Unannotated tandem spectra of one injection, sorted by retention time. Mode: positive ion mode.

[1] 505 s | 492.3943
Trace (up to 5%) | 169.136
Minor (5 to 25%) | 126.985	193.771	316.002	320.342	378.419	385.234	402.975	453.911
Dominant (over 60%) | 281.247	311.294

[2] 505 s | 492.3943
Trace (up to 5%) | 195.031	281.238	283.339	291.221	296.141	392.818	432.436	433.383	456.206	457.188	459.462	467.898	476.064	483.589
Minor (5 to 25%) | 311.315	434.253	447.433	473.520
Dominant (over 60%) | 475.343

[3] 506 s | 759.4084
Trace (up to 5%) | 189.031	301.155	371.198
Minor (5 to 25%) | 241.062	245.093	701.358
Dominant (over 60%) | 401.208

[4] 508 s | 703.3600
Trace (up to 5%) | 101.059	243.067	301.156	302.159
Minor (5 to 25%) | 189.031	190.034	242.066	247.099
Major (25 to 60%) | 241.062	245.094	246.097	403.214
Dominant (over 60%) | 401.208	402.212

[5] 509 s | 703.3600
Trace (up to 5%) | 189.077	241.093	245.130	371.200	372.226	647.302
Minor (5 to 25%) | 403.073	646.306
Dominant (over 60%) | 401.328	402.169

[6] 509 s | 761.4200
Trace (up to 5%) | 184.073	190.036	346.151	372.203	373.206	577.986	694.321	695.314
Minor (5 to 25%) | 189.031	241.062	242.066	245.093	246.096	693.311	702.360	703.364
Major (25 to 60%) | 403.215
Dominant (over 60%) | 401.208	402.212

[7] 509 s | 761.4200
Minor (5 to 25%) | 701.586	703.264
Dominant (over 60%) | 702.342

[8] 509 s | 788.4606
Trace (up to 5%) | 133.085	189.031	283.262	301.161	371.198	695.310
Minor (5 to 25%) | 241.062	245.093	701.359
Dominant (over 60%) | 401.208

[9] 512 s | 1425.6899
Dominant (over 60%) | 723.318	724.302	725.281

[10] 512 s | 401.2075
Trace (up to 5%) | 301.127
Minor (5 to 25%) | 241.084	345.127
Major (25 to 60%) | 189.043
Dominant (over 60%) | 245.091

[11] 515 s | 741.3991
Trace (up to 5%) | 181.025	245.089	289.338	303.164	339.103	519.125	522.342	684.365	739.861
Minor (5 to 25%) | 133.086	219.174	313.120	401.208	402.211	520.127	533.139	534.140	535.140	543.191	571.221	599.251	655.315
Major (25 to 60%) | 369.182
Dominant (over 60%) | 283.263	627.285	683.346

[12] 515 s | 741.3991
Minor (5 to 25%) | 283.286
Dominant (over 60%) | 683.284

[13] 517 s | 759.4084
Trace (up to 5%) | 133.085	301.155	371.196
Minor (5 to 25%) | 241.062	245.094	283.263	284.266	701.360
Dominant (over 60%) | 401.208

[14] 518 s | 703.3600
Trace (up to 5%) | 101.059	243.067	301.155	302.159	346.148	372.200
Minor (5 to 25%) | 189.031	190.034	242.066	247.099
Major (25 to 60%) | 241.062	245.093	246.097	403.214
Dominant (over 60%) | 401.208	402.211

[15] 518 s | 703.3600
Trace (up to 5%) | 189.033	241.072	245.076	246.088	371.135	372.171	647.270
Minor (5 to 25%) | 646.300
Major (25 to 60%) | 403.111
Dominant (over 60%) | 401.265	402.183

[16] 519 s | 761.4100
Trace (up to 5%) | 162.135	337.417	344.121	407.279	589.254
Minor (5 to 25%) | 133.086	189.031	211.919	231.826	241.065	246.096	285.270	304.098	351.996	449.764	651.818	669.404	687.474	693.313	694.328	702.353	703.365
Major (25 to 60%) | 245.094	283.262	284.266	403.215
Dominant (over 60%) | 401.208	402.211

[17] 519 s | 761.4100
Trace (up to 5%) | 743.555
Minor (5 to 25%) | 701.445
Major (25 to 60%) | 703.270
Dominant (over 60%) | 702.315

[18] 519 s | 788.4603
Trace (up to 5%) | 141.832	153.917	171.171	188.875	263.864	285.841	349.359	409.437	415.225	431.460	438.061	462.395	486.137	503.744	569.756	692.488
Minor (5 to 25%) | 133.087	241.062	245.094	701.355	788.470
Dominant (over 60%) | 401.208

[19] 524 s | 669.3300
Trace (up to 5%) | 614.075
Minor (5 to 25%) | 369.325	557.273
Dominant (over 60%) | 613.285

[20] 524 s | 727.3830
Trace (up to 5%) | 102.021	179.923	191.122	283.112	372.129	383.190	387.360	412.866	418.043	521.357	641.442
Minor (5 to 25%) | 133.086	184.073	283.262	313.120	370.181	428.192	557.203	614.277	615.211	670.336	671.270
Major (25 to 60%) | 239.031	369.182	371.125	613.268	669.331
Dominant (over 60%) | 427.187

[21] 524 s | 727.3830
Trace (up to 5%) | 610.332	613.321	635.161	668.514	672.291	683.285	708.687	709.625
Minor (5 to 25%) | 427.185	670.345
Major (25 to 60%) | 671.295
Dominant (over 60%) | 669.367

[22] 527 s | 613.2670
Trace (up to 5%) | 175.016	189.031	239.047	257.057	297.125	327.136
Minor (5 to 25%) | 181.026	227.047	245.094	283.109	501.144
Major (25 to 60%) | 369.183	613.269
Dominant (over 60%) | 313.120	557.207

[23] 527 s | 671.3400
Trace (up to 5%) | 183.030	189.031	227.047	285.114	339.172	340.175	354.190	384.202	502.147
Minor (5 to 25%) | 182.029	245.094	246.097	283.109	284.112	315.125	557.207	613.267
Major (25 to 60%) | 181.026	313.119	314.123	371.188	558.209	559.211	671.338
Dominant (over 60%) | 369.182	370.185	614.272	615.275

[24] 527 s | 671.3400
Trace (up to 5%) | 369.183	559.156
Minor (5 to 25%) | 370.191	558.181	613.595
Major (25 to 60%) | 615.186
Dominant (over 60%) | 614.349

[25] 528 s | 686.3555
Trace (up to 5%) | 211.256	251.739	430.791	471.389	473.022	492.406	499.328	506.373	550.807	569.408	590.365	598.767	671.116	678.161
Minor (5 to 25%) | 306.323	467.112	468.509	518.906	571.422	594.363	612.290	620.177	627.388	637.124	647.026	668.285
Dominant (over 60%) | 459.290	669.438

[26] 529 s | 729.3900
Trace (up to 5%) | 429.236	485.486	603.362	604.827	632.061	671.542	673.655	696.519	697.391	699.529	712.598
Minor (5 to 25%) | 611.026	613.229	614.373	711.565
Major (25 to 60%) | 729.381
Dominant (over 60%) | 669.400	670.353

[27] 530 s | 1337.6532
Trace (up to 5%) | 313.099	369.166
Minor (5 to 25%) | 557.208
Major (25 to 60%) | 613.273
Dominant (over 60%) | 669.345

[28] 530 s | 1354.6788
Minor (5 to 25%) | 487.174	891.880	914.252	1251.772	1269.588	1318.928
Major (25 to 60%) | 686.322	871.803	1006.148	1011.745
Dominant (over 60%) | 1123.330	1296.960	1306.386

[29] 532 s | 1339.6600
Trace (up to 5%) | 313.154	369.253	559.246
Minor (5 to 25%) | 557.162	558.168	615.223
Major (25 to 60%) | 613.251	614.250	671.325
Dominant (over 60%) | 669.345	670.326

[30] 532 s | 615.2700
Trace (up to 5%) | 175.015	183.030	190.034	240.050	247.099	257.057	258.061
Minor (5 to 25%) | 181.026	182.029	189.031	227.046	228.050	245.094	246.097	283.109	284.112	285.115	369.182	502.146	503.149
Major (25 to 60%) | 370.185	371.188	558.209	615.275
Dominant (over 60%) | 313.119	314.123	315.125	559.211

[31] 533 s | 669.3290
Trace (up to 5%) | 189.031	227.047	339.172	353.187	383.198	501.144
Minor (5 to 25%) | 181.026	245.094	283.109
Major (25 to 60%) | 313.119	557.206	669.331
Dominant (over 60%) | 369.182	613.268

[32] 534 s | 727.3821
Trace (up to 5%) | 670.278
Minor (5 to 25%) | 613.424	667.178	694.046
Dominant (over 60%) | 669.317

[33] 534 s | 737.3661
Trace (up to 5%) | 245.093	383.200	501.131	720.263
Minor (5 to 25%) | 181.026	283.110	313.119	546.257
Major (25 to 60%) | 369.182	557.206	669.331
Dominant (over 60%) | 613.268

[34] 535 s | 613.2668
Trace (up to 5%) | 239.047	257.057	297.125	327.135
Minor (5 to 25%) | 181.026	189.031	227.047	245.094	283.109	501.143
Major (25 to 60%) | 369.182	613.268
Dominant (over 60%) | 313.119	557.206

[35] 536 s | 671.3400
Trace (up to 5%) | 183.030	189.031	227.047	283.263	285.115	340.175	384.201	502.149	503.152
Minor (5 to 25%) | 181.026	182.029	245.094	246.097	283.109	284.112	313.120	314.123	315.126	557.206	613.268
Major (25 to 60%) | 369.182	371.188	558.209	559.212	671.338
Dominant (over 60%) | 370.186	614.272	615.275

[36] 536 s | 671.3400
Trace (up to 5%) | 283.276	369.197	371.176	557.240	615.970	653.622
Minor (5 to 25%) | 370.178	558.245	559.231	613.534	654.503
Dominant (over 60%) | 614.359	615.253

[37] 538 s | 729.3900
Trace (up to 5%) | 597.689	603.442	604.955	613.357	657.299	699.329	709.462	710.655	712.636
Minor (5 to 25%) | 614.258	686.493	711.591
Major (25 to 60%) | 669.325	671.294	729.393
Dominant (over 60%) | 670.288

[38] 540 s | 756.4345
Trace (up to 5%) | 503.472	634.994	653.621	673.362	683.370	691.414	695.281	713.596	719.672	723.384	724.442	737.736	739.572	746.242	748.334
Minor (5 to 25%) | 283.195	538.165	613.318	648.761	656.721	670.181	671.114	696.556	697.452	698.435	707.412	738.771
Dominant (over 60%) | 669.292

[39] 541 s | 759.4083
Trace (up to 5%) | 96.126	124.847	222.283	251.120	664.369	669.493	715.706
Minor (5 to 25%) | 127.015	133.085	184.075	191.144	197.057	241.062	283.263	284.267	363.174	416.174	419.235	459.218
Major (25 to 60%) | 227.067	245.094	575.349	701.360
Dominant (over 60%) | 401.208

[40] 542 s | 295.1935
Trace (up to 5%) | 109.121	110.989	123.152	135.020	147.115	169.197	176.970	183.130	196.189	235.183	245.226	260.242
Minor (5 to 25%) | 137.133	165.212	175.141	197.136	207.120	221.198	224.994	237.213	239.146	241.271	253.238	259.035	265.188	278.135
Dominant (over 60%) | 263.210	277.196

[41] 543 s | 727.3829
Trace (up to 5%) | 184.175	466.859	507.352	634.960	642.250	649.415	661.488	664.376	671.129
Minor (5 to 25%) | 667.365	668.660	709.214
Dominant (over 60%) | 669.417

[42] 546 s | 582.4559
Trace (up to 5%) | 566.098
Minor (5 to 25%) | 564.825
Dominant (over 60%) | 565.450

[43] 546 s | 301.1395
Trace (up to 5%) | 300.027	300.043	300.060	300.075	300.199	300.217	300.232	300.263
Minor (5 to 25%) | 301.211
Major (25 to 60%) | 301.143
Dominant (over 60%) | 300.144

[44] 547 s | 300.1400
Trace (up to 5%) | 131.095	226.128	232.161	240.944	244.146	253.930
Minor (5 to 25%) | 167.972	214.858	242.116	243.003	258.199	284.011
Major (25 to 60%) | 282.191
Dominant (over 60%) | 283.186

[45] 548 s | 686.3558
Trace (up to 5%) | 221.159	431.194	440.258	459.319	568.687	571.329	590.975	600.849	601.991	625.630	628.272	631.132	648.144	649.989	651.159
Minor (5 to 25%) | 620.437	626.392	627.319	629.055	630.182	636.325	668.510
Dominant (over 60%) | 669.399

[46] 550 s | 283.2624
Trace (up to 5%) | 107.098	143.067	199.246	213.216	223.278
Minor (5 to 25%) | 83.081	95.047	97.134	109.109	121.162	133.086	135.122	149.116	151.097	153.186	167.148	195.157	209.161	219.197	227.165	237.287	241.151	251.302
Major (25 to 60%) | 177.119	247.278	248.314
Dominant (over 60%) | 265.261	266.261

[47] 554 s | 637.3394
Trace (up to 5%) | 229.099	393.086	525.156
Minor (5 to 25%) | 165.031	241.063	297.125
Major (25 to 60%) | 525.220
Dominant (over 60%) | 353.188	581.282	637.342

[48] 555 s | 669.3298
Trace (up to 5%) | 181.026	283.109	307.109	313.120	419.235	501.144
Minor (5 to 25%) | 165.031	229.099	245.094	363.172	369.211	385.213	669.329
Major (25 to 60%) | 557.206	613.268
Dominant (over 60%) | 195.042

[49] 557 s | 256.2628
Trace (up to 5%) | 122.093	210.960
Minor (5 to 25%) | 81.001	114.923	135.167	148.169	151.965	163.124	171.007	174.165	180.067	182.837	186.218	200.235	209.933	213.194	214.085	221.202	238.153
Major (25 to 60%) | 196.997	218.056	220.147
Dominant (over 60%) | 196.208

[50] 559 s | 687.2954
Trace (up to 5%) | 147.117	239.047	388.152
Minor (5 to 25%) | 198.992	519.110	576.176	632.240	687.297
Major (25 to 60%) | 331.086
Dominant (over 60%) | 387.149	575.172	631.235

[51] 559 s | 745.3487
Minor (5 to 25%) | 139.833	165.140	177.113	185.078	288.708	407.441	445.199	476.254	534.139	538.114	564.499	567.682	581.457	631.242	667.469	671.292	677.259	727.352
Major (25 to 60%) | 133.086
Dominant (over 60%) | 184.073

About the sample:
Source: Homo sapiens
Acquired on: LTQ Velos ETD
Preparation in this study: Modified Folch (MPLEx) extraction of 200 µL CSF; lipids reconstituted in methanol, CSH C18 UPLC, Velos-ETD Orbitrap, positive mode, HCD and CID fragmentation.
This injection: clinical group: reference population (no known metabolic disease); method: lipidomics LC-MS/MS positive mode; material: cerebrospinal fluid
Study: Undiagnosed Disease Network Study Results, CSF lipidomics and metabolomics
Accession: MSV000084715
